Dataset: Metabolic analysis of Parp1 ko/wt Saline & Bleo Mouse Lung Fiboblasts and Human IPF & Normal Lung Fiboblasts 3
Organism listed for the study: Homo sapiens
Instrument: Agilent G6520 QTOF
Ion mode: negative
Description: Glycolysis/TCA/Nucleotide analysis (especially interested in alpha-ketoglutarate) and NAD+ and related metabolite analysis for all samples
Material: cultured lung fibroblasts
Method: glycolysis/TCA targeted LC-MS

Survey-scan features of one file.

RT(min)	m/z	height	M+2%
0.71	208.931	2.6e3	-
1.59	249.033	4.0e3	-
1.59	285.100	2.8e3	-
1.77	242.175	4.9e3	-
1.77	586.495	1.9e3	-
1.79	437.288	3.0e3	-
1.87	249.036	3.7e3	-
1.97	766.516	2.3e3	-
1.99	413.245	3.1e3	-
1.99	828.568	2.5e3	-
1.99	840.569	2.5e3	87
2.01	792.547	3.1e3	-
2.01	573.482	3.1e3	-
2.02	816.558	3.4e3	-
2.02	790.557	3.1e3	-
2.02	574.480	3.0e3	-
2.02	852.605	2.2e3	56
2.04	695.310	3.5e3	18
2.04	844.586	2.0e3	-
2.04	866.587	1.9e3	-
2.06	572.478	7.5e3	-
2.06	586.495	6.0e3	-
2.06	818.580	4.4e3	40
2.06	734.533	3.5e3	58
2.09	596.524	4.4e3	-
2.10	343.170	2.0e3	-
2.12	610.540	3.2e3	-
2.14	588.493	2.1e3	-
2.15	445.185	2.5e4	-
2.15	59.014	1.5e4	-
2.15	239.157	6.1e3	-
2.15	587.498	2.3e3	-
2.17	437.288	8.2e3	-
2.17	421.141	4.4e3	-
2.17	389.292	2.0e3	-
2.19	239.059	6.5e3	-
2.19	297.047	2.0e3	-
2.20	242.175	8.2e3	-
2.20	283.201	2.8e3	-
2.20	461.287	2.0e3	-
